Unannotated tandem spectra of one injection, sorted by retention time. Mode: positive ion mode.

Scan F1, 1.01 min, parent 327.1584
mass abundance
121.0257 0.229
203.0349 0.169
211.0775 0.390
213.0511 0.157
239.0723 0.242
241.0423 0.191
255.0603 0.161
271.0973 0.907
272.1091 0.233
285.1185 0.208
286.9715 0.153
297.1093 0.229
324.8868 0.136
327.1608 1.000

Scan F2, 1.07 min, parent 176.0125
mass abundance
84.9576 0.439
91.0518 0.634
124.9757 0.732
126.0021 0.439
149.0114 0.902
153.0148 0.976
156.9443 1.000
157.0481 0.464
158.0036 0.951
166.9827 0.659

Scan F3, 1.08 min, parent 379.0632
mass abundance
104.9964 0.114
147.0437 0.313
149.0501 0.084
151.0421 0.091
155.0693 0.077
169.0275 0.195
177.0412 0.072
229.0987 0.079
233.0282 0.551
252.0734 0.069
269.1249 0.064
287.0540 0.069
361.0565 0.072
379.0651 1.000

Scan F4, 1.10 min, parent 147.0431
mass abundance
112.0032 0.039
119.0304 0.039
119.0474 0.110
128.0476 0.062
128.0777 0.041
129.0504 0.033
130.0057 0.050
130.0882 0.027
131.0575 0.027
132.0455 0.063
136.9497 0.041
147.0418 1.000

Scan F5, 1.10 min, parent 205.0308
mass abundance
87.9954 0.106
113.0163 0.281
131.9668 0.798
160.0208 0.152
160.9469 0.103
163.0108 0.179
176.0212 0.118
181.0140 0.141
182.9772 0.145
185.0577 0.152
192.0158 0.156
192.0375 0.202
193.0501 0.243
205.0319 1.000

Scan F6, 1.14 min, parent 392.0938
mass abundance
133.0616 0.130
142.9755 0.143
143.0278 0.160
145.0482 0.130
147.0409 0.382
155.0466 0.151
197.0043 0.134
213.0236 0.172
230.0439 0.323
231.0491 0.168
308.1443 0.929
308.1719 0.525
323.0478 0.160
392.0978 1.000

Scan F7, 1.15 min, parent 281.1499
mass abundance
133.0632 0.065
134.0580 0.141
135.0617 0.043
137.0779 0.051
176.0698 0.041
193.0863 0.040
205.1614 0.068
207.8889 0.046
219.0258 0.045
233.0904 0.040
235.1436 0.199
248.0515 0.066
271.0778 0.041
281.1493 1.000

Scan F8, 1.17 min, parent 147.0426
mass abundance
86.9819 0.044
97.0059 0.076
101.1148 0.048
111.0423 0.055
118.0697 0.046
119.0509 0.478
123.9716 0.088
129.0525 0.046
130.0118 0.102
130.9676 0.053
136.9504 0.111
139.9851 0.051
147.0426 1.000

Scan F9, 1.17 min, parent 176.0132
mass abundance
88.0475 0.552
90.0352 0.793
130.0024 0.621
131.9982 1.000
133.1035 0.897
147.0421 0.966
150.0134 0.414
151.9335 0.931
164.9755 0.828

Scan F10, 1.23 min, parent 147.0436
mass abundance
86.0951 0.055
91.0526 0.095
97.9880 0.028
115.9944 0.021
119.0452 0.155
120.0529 0.024
128.9481 0.025
130.0030 0.042
136.0351 0.025
147.0435 1.000

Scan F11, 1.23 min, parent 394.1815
mass abundance
136.1096 0.236
146.0907 0.150
188.1012 0.058
232.0615 0.038
232.0965 0.196
234.0768 0.777
235.0816 0.121
248.1202 0.069
290.1313 0.037
291.1340 0.043
308.1452 1.000
309.1512 0.143
310.1496 0.059
394.1838 0.956

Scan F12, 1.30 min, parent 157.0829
mass abundance
90.9950 0.069
114.9687 0.083
115.0522 0.096
125.0008 0.427
133.9791 0.271
134.9756 0.202
140.9798 0.083
142.9842 0.316
152.0216 0.124
152.9951 0.243
157.0851 1.000

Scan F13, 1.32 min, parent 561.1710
mass abundance
118.0655 0.050
130.0657 0.030
144.0806 0.072
146.0588 0.133
147.0440 0.048
159.0921 0.041
170.0591 0.037
188.0703 1.000
189.0723 0.161
205.0976 0.913
206.1006 0.097
247.0379 0.023
337.0521 0.020
337.1054 0.021

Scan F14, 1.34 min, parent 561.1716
mass abundance
131.9729 0.082
146.0593 0.119
147.0435 0.443
177.0572 0.098
185.0915 0.080
188.0708 0.747
205.0985 1.000
230.9843 0.084
321.0244 0.101
371.1644 0.096
389.1097 0.082
521.0610 0.080
549.1392 0.105
559.0891 0.089

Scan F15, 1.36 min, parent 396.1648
mass abundance
137.1144 0.036
147.0416 0.231
163.0354 0.033
175.0613 0.038
189.0807 0.064
190.0716 0.036
190.0927 0.034
193.0407 0.039
234.1107 1.000
235.1158 0.075
328.0431 0.035
366.9579 0.033
389.0349 0.056
396.1674 0.588

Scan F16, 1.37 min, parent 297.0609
mass abundance
86.0953 0.080
105.0331 0.505
119.0330 0.063
133.0473 0.045
136.0610 1.000
145.0292 0.100
157.1033 0.049
163.0409 0.112
166.0833 0.127
175.0810 0.051
231.1058 0.046
254.0951 0.058
258.2531 0.046
288.0523 0.046

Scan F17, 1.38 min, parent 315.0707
mass abundance
85.0278 0.062
101.0246 0.081
105.0320 1.000
106.0374 0.087
123.0451 0.115
149.0610 0.379
165.0009 0.067
184.0792 0.061
202.1024 0.064
269.0193 0.058
276.9063 0.065
296.9068 0.078
297.0597 0.076
315.0712 0.235

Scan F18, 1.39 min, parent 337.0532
mass abundance
105.0310 0.090
147.0425 0.595
158.0582 0.069
159.1190 0.045
216.9821 0.066
245.0795 0.055
247.0969 0.048
252.1758 0.063
264.0563 0.050
284.0578 0.048
293.1172 0.060
326.6761 0.069
335.2043 0.058
337.0520 1.000

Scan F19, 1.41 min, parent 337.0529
mass abundance
91.0595 0.038
111.0447 0.034
115.1279 0.034
119.0467 0.083
129.0641 0.040
139.0715 0.028
147.0426 0.392
197.0774 0.031
197.1056 0.033
264.9880 0.028
303.0827 0.030
317.1133 0.039
321.0654 0.039
337.0542 1.000

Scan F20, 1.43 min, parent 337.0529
mass abundance
85.0271 0.050
119.0472 0.140
124.0754 0.052
133.0536 0.054
135.0632 0.071
147.0424 0.514
215.1671 0.063
230.0785 0.058
230.1931 0.054
243.0441 0.058
269.1016 0.054
277.0908 0.065
294.0366 0.063
337.0518 1.000

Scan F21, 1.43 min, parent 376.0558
mass abundance
119.0476 0.101
120.0114 0.048
147.0436 1.000
148.0469 0.130
149.0481 0.038
169.0259 0.053
224.9925 0.027
229.0869 0.032
233.0267 0.241
291.0790 0.029
297.0740 0.031
342.2179 0.033
360.2412 0.050
374.0946 0.040

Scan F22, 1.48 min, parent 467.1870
mass abundance
128.0681 0.139
147.0431 0.081
151.0431 0.085
177.0562 0.097
271.0398 0.095
273.0985 0.077
281.2288 0.088
305.1370 0.451
443.0019 0.086
443.0533 0.151
464.1529 0.218
465.1557 0.229
465.2200 0.077
467.1899 1.000

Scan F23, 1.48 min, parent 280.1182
mass abundance
98.9750 0.123
105.0308 0.107
151.0863 0.129
177.0572 0.286
220.0651 0.198
228.1085 0.123
249.0496 0.110
249.7508 0.107
251.0826 0.132
258.1353 0.138
263.0977 0.120
266.0626 0.110
267.0663 0.129
280.1174 1.000

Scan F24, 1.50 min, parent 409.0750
mass abundance
136.0603 0.603
145.0275 0.245
162.0391 0.288
177.0549 0.646
178.0546 0.124
187.0289 0.135
199.0423 0.202
233.0223 0.337
268.9405 0.127
281.0984 0.444
345.0563 0.121
367.0129 0.144
407.1364 0.251
409.0731 1.000

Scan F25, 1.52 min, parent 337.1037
mass abundance
119.0499 0.117
147.0434 1.000
155.1063 0.100
189.0741 0.075
207.1408 0.080
230.0854 0.073
245.1044 0.085
272.0944 0.095
273.0840 0.090
289.1159 0.078
294.9159 0.147
325.2081 0.093
335.1145 0.162
337.1056 0.990

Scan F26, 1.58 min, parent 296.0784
mass abundance
161.0140 0.042
163.0382 1.000
164.0423 0.105
182.9969 0.038
203.0206 0.065
219.0169 0.057
237.0276 0.069
255.0530 0.053
264.0547 0.087
273.0618 0.642
274.0616 0.042
282.0680 0.047
285.0680 0.031
291.0314 0.048

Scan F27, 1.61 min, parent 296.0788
mass abundance
105.0323 0.615
163.0390 0.815
164.0421 0.083
191.0321 0.048
201.0181 0.049
203.0198 0.059
219.0181 0.085
237.0310 0.174
255.0380 0.071
273.0276 0.100
273.0647 1.000
282.0729 0.069
285.0724 0.063
291.0297 0.070

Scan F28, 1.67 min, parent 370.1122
mass abundance
85.0268 0.062
86.0630 0.034
106.0273 0.091
124.0382 0.152
127.0398 0.048
147.0413 0.094
177.0532 0.063
193.0509 0.154
207.0581 0.037
208.0599 1.000
209.0705 0.062
250.0706 0.081
268.0810 0.140
370.1156 0.227

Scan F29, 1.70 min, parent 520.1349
mass abundance
85.0280 0.025
193.0491 1.000
194.0511 0.094
209.0450 0.032
215.0321 0.077
219.0168 0.031
321.0299 0.035
331.0974 0.102
332.1017 0.033
355.1021 0.283
356.1096 0.080
501.1619 0.060
502.1568 0.025
520.1350 0.757

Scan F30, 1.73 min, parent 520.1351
mass abundance
147.1158 0.090
177.0542 0.130
193.0487 1.000
207.0636 0.136
209.0421 0.320
216.1276 0.112
220.9532 0.110
233.0456 0.096
331.0976 0.198
355.0975 0.340
369.1185 0.090
371.0950 0.088
517.1844 0.112
520.1332 0.244

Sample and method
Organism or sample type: Citrus sinensis
Acquired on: maXis 4G
Study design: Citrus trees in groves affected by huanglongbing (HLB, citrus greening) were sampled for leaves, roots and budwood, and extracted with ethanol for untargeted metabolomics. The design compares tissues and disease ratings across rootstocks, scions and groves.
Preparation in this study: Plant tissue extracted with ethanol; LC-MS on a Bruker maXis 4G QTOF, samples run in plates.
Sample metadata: genotype: rootstock: 897 (Cleo x Flying Dragon Trifoliate); health: Survivor; hlb disease rating: 2.5; strain: Ruby Red; material: Roots
Title: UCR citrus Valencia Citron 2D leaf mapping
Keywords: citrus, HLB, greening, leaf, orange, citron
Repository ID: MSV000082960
